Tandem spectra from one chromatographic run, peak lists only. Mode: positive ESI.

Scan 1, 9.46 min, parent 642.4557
640.452 (27)  605.435 (36)  477.325 (34)  439.338 (31)  365.131 (32)  315.101 (27)  281.136 (100)  279.235 (24)  263.127 (89)  235.134 (44)

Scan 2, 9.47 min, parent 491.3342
491.333 (100)  489.315 (9)  448.339 (8)  380.210 (24)  379.204 (39)  365.166 (9)  321.118 (10)  275.272 (9)  265.038 (9)  190.028 (13)

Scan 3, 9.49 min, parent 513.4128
513.413 (100)  511.360 (6)  510.378 (6)  443.281 (5)  429.367 (6)  387.204 (5)  371.214 (4)  275.165 (5)  214.170 (4)  177.126 (4)

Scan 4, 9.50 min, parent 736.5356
736.533 (100)  733.495 (7)  720.517 (10)  719.514 (33)  593.373 (15)  579.360 (10)  576.511 (6)  551.502 (73)  550.492 (19)  549.492 (63)

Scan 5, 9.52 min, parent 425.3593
425.358 (100)  423.347 (5)  408.233 (2)  367.354 (3)  333.108 (2)  310.281 (2)  271.243 (2)  231.212 (3)  203.183 (2)  197.143 (2)

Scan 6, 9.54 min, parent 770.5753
590.513 (48)  573.502 (18)  572.505 (45)  392.351 (25)  308.258 (58)  300.292 (19)  291.243 (22)  290.249 (100)  278.246 (44)  184.074 (51)

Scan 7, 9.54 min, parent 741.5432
737.537 (6)  685.482 (7)  663.492 (12)  601.518 (8)  552.505 (39)  551.503 (100)  550.490 (16)  549.485 (17)  327.287 (6)  195.003 (25)

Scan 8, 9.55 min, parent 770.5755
590.513 (32)  573.507 (16)  572.501 (35)  376.320 (17)  308.258 (27)  300.289 (29)  291.246 (26)  290.247 (100)  278.248 (44)  184.073 (85)

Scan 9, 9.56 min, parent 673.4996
673.502 (100)  671.484 (24)  467.365 (11)  319.221 (8)  261.222 (7)  257.100 (12)  239.093 (15)  237.077 (27)  221.081 (8)  175.071 (7)

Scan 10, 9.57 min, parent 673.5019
673.500 (100)  671.482 (23)  375.251 (6)  319.222 (9)  313.274 (7)  258.102 (6)  240.090 (8)  239.092 (23)  237.075 (20)  193.085 (8)

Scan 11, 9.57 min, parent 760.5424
758.516 (23)  758.485 (29)  758.017 (43)  757.517 (45)  603.527 (24)  602.521 (53)  601.515 (100)  335.262 (22)  293.172 (28)  283.120 (35)

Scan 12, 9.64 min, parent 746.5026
746.496 (7)  744.488 (5)  743.492 (9)  603.529 (8)  573.481 (14)  552.507 (14)  551.502 (31)  549.487 (9)  241.068 (5)  195.003 (100)

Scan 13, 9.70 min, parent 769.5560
767.479 (16)  408.240 (22)  353.178 (16)  352.174 (83)  335.169 (35)  334.164 (100)  316.153 (28)  306.169 (18)  288.160 (18)  184.073 (31)

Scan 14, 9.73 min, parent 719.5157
719.513 (63)  594.378 (23)  593.378 (44)  580.365 (18)  579.355 (34)  576.507 (29)  575.502 (49)  551.502 (100)  549.484 (62)  453.221 (25)

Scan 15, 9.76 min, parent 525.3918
525.392 (100)  522.408 (5)  509.443 (5)  509.362 (10)  493.373 (4)  458.364 (5)  391.358 (4)  385.129 (6)  285.134 (4)  176.089 (4)

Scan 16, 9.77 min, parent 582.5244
415.352 (12)  348.348 (9)  348.299 (10)  347.293 (100)  265.122 (19)  264.124 (47)  236.130 (15)  193.139 (8)  192.139 (18)  190.123 (28)

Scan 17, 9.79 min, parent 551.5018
551.497 (100)  549.431 (27)  548.520 (21)  465.354 (16)  411.133 (25)  270.119 (19)  263.200 (26)  235.241 (19)  223.095 (16)  183.102 (23)

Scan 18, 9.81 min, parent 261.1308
261.129 (100)  233.136 (13)  205.007 (19)  188.119 (6)

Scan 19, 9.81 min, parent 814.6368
652.595 (16)  637.582 (11)  636.577 (12)  635.580 (41)  634.575 (100)  551.502 (15)  297.112 (15)  279.249 (14)  260.237 (12)  184.074 (60)

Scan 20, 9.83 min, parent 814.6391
812.628 (26)  754.518 (22)  706.537 (22)  635.579 (41)  634.586 (100)  551.511 (23)  421.270 (21)  380.170 (33)  362.159 (28)  184.074 (66)

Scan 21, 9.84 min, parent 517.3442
515.366 (11)  407.245 (5)  381.184 (5)  364.177 (10)  363.171 (100)  308.111 (17)  307.108 (66)  251.047 (40)  250.145 (4)  186.123 (4)

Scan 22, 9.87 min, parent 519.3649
519.368 (100)  465.367 (14)  407.239 (71)  363.172 (16)  308.116 (15)  307.108 (42)  252.052 (14)  251.048 (23)  223.144 (13)  219.097 (14)

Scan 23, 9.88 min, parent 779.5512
779.541 (18)  721.528 (14)  720.526 (65)  719.518 (100)  593.378 (38)  579.356 (43)  467.229 (19)  453.217 (15)  327.089 (19)  184.073 (100)

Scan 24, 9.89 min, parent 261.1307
261.131 (100)  259.112 (10)  234.022 (11)  217.115 (11)  183.090 (9)

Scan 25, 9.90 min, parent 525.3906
525.391 (100)  522.501 (11)  522.425 (4)  445.480 (3)  410.252 (3)  392.391 (3)  299.158 (3)  284.042 (4)  256.092 (4)  227.184 (4)

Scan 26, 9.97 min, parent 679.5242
679.528 (18)  677.452 (9)  595.474 (15)  521.393 (39)  483.351 (12)  465.326 (20)  392.262 (28)  391.257 (100)  353.202 (20)  279.132 (19)

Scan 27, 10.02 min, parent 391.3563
391.359 (76)  311.240 (23)  279.238 (22)  269.195 (26)  268.183 (39)  267.175 (41)  253.160 (24)  227.144 (52)  225.042 (100)  185.133 (24)

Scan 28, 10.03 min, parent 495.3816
495.383 (100)  493.460 (6)  434.219 (5)  426.203 (6)  412.414 (7)  377.140 (7)  316.240 (6)  257.190 (6)  215.155 (6)  179.072 (9)

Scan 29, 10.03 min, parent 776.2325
719.515 (15)  429.088 (17)  360.028 (16)  359.028 (38)  357.068 (17)  356.071 (31)  355.070 (100)  299.062 (53)  285.011 (17)  223.063 (15)

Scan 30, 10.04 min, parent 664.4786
664.478 (72)  661.467 (23)  553.355 (46)  552.354 (100)  508.364 (14)  493.328 (15)  306.128 (20)  278.137 (23)  214.122 (13)  177.167 (14)

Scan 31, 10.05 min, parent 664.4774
664.479 (100)  604.447 (8)  553.351 (12)  552.352 (47)  492.325 (13)  440.225 (13)  436.268 (9)  380.206 (12)  306.131 (11)  278.135 (10)

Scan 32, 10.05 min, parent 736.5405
720.512 (45)  719.514 (80)  594.384 (15)  593.381 (22)  579.360 (30)  551.504 (100)  550.493 (21)  549.487 (84)  453.219 (22)  239.053 (12)

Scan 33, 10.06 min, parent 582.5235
483.421 (8)  428.365 (11)  415.353 (17)  399.327 (10)  373.317 (7)  348.294 (31)  347.294 (100)  310.319 (8)  282.277 (7)  248.173 (6)

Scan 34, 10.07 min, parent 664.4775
664.482 (100)  662.499 (15)  553.348 (19)  552.352 (53)  508.361 (7)  492.333 (21)  440.231 (16)  380.206 (7)  278.137 (10)  260.132 (12)

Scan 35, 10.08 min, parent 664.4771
664.479 (100)  662.491 (25)  661.478 (16)  604.451 (8)  553.354 (17)  552.351 (50)  550.373 (9)  492.333 (20)  440.227 (17)  324.145 (7)

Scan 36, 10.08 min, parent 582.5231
580.584 (12)  483.424 (18)  427.354 (8)  421.167 (9)  415.362 (9)  351.290 (8)  348.300 (22)  347.294 (100)  263.124 (8)  248.163 (10)

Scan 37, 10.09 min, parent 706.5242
706.523 (100)  596.405 (14)  595.404 (29)  594.401 (44)  563.497 (11)  550.411 (10)  482.278 (20)  436.277 (11)  377.318 (12)  334.126 (10)

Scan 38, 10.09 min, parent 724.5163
722.622 (11)  722.486 (8)  721.490 (21)  661.465 (8)  552.503 (32)  551.503 (100)  550.498 (9)  549.488 (13)  327.290 (8)  299.258 (10)

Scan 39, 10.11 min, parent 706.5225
706.523 (100)  595.406 (26)  594.397 (56)  576.390 (7)  482.277 (14)  436.263 (9)  377.323 (7)  352.133 (7)  324.141 (10)  306.137 (8)

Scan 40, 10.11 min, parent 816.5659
816.560 (100)  815.028 (8)  814.540 (33)  362.154 (7)  284.122 (11)  283.119 (27)  281.100 (15)  265.103 (6)  263.097 (6)  184.068 (8)

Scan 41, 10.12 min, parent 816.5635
816.562 (100)  815.031 (9)  814.547 (24)  756.535 (11)  325.125 (11)  290.182 (9)  283.119 (27)  265.110 (14)  235.099 (8)  184.072 (9)

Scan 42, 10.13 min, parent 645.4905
469.351 (16)  406.222 (22)  378.229 (44)  337.232 (51)  310.205 (18)  309.206 (34)  304.156 (16)  265.178 (33)  193.119 (57)  177.088 (100)

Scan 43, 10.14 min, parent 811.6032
436.230 (20)  381.175 (14)  380.168 (62)  363.164 (14)  362.159 (100)  360.141 (15)  344.146 (16)  320.144 (9)  316.155 (27)  184.074 (18)

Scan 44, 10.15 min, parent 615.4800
497.385 (8)  469.344 (34)  338.239 (13)  337.235 (62)  310.201 (7)  309.202 (40)  209.151 (12)  194.122 (11)  193.119 (92)  177.089 (100)

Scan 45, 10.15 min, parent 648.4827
406.221 (22)  378.227 (43)  360.216 (28)  337.239 (26)  332.225 (16)  322.166 (35)  309.200 (22)  286.143 (38)  193.122 (20)  177.088 (100)

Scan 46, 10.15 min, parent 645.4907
406.220 (57)  379.236 (21)  378.230 (58)  337.233 (52)  309.201 (41)  304.155 (25)  286.141 (51)  265.178 (35)  193.122 (58)  177.089 (100)

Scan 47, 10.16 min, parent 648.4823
406.226 (62)  379.227 (32)  378.228 (92)  360.214 (35)  337.235 (25)  304.154 (87)  286.144 (100)  276.162 (26)  226.125 (25)  177.089 (59)

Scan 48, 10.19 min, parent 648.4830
490.358 (25)  434.291 (31)  406.221 (39)  378.228 (100)  350.161 (33)  322.164 (44)  304.155 (87)  286.141 (87)  245.120 (31)  190.125 (32)

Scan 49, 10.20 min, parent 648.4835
519.366 (28)  490.354 (40)  434.292 (26)  406.224 (36)  378.229 (51)  322.164 (65)  304.154 (69)  286.144 (100)  245.119 (35)  190.123 (31)

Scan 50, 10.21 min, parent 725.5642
553.511 (17)  552.504 (39)  551.501 (100)  340.210 (11)  336.143 (31)  327.287 (11)  318.135 (18)  290.143 (21)  246.151 (15)  244.131 (11)

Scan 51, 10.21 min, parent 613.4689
424.364 (46)  423.362 (100)  313.275 (15)  241.068 (18)  239.059 (21)  223.063 (16)  221.049 (36)  197.080 (17)  193.118 (17)  177.088 (35)

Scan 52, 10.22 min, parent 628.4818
378.321 (16)  377.322 (35)  359.296 (19)  313.276 (28)  241.072 (33)  239.055 (100)  223.061 (31)  221.044 (47)  195.065 (24)  193.048 (15)

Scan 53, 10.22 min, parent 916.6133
916.608 (100)  914.586 (15)  881.502 (10)  856.590 (24)  420.195 (10)  379.185 (12)  376.176 (10)  375.254 (10)  361.182 (11)  360.170 (10)

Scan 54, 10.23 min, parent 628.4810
574.494 (34)  378.322 (28)  377.319 (30)  360.301 (30)  359.295 (79)  335.256 (44)  313.276 (51)  241.070 (37)  239.054 (100)  221.049 (57)

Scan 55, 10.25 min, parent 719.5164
719.521 (100)  594.383 (29)  593.375 (48)  579.359 (46)  552.502 (15)  551.502 (63)  549.491 (43)  467.240 (13)  453.218 (57)  327.070 (16)

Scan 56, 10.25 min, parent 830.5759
830.574 (100)  828.557 (5)  770.554 (11)  718.448 (5)  650.587 (5)  498.417 (5)  335.171 (15)  334.166 (8)  306.174 (5)  217.103 (4)

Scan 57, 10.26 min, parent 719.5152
719.519 (100)  593.379 (91)  579.365 (57)  575.514 (24)  551.500 (75)  549.495 (54)  467.237 (34)  454.222 (24)  453.218 (39)  327.075 (27)

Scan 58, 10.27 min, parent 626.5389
573.482 (21)  359.292 (68)  336.265 (23)  335.260 (56)  313.276 (100)  261.225 (37)  257.245 (37)  243.215 (39)  239.054 (19)  211.059 (21)

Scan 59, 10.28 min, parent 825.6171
610.472 (8)  551.504 (9)  480.329 (14)  352.177 (26)  336.166 (8)  335.171 (19)  334.165 (100)  332.149 (20)  306.174 (20)  260.163 (12)

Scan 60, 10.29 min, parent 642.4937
398.322 (18)  314.200 (20)  296.187 (26)  268.189 (39)  229.069 (100)  213.077 (44)  212.061 (18)  211.062 (64)  202.070 (47)  193.050 (35)

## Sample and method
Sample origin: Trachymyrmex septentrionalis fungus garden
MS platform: maXis
Material: fungus garden
Method: C18 reversed phase, ESI, maXis Q-TOF
Extract: dichloromethane/methanol
Title: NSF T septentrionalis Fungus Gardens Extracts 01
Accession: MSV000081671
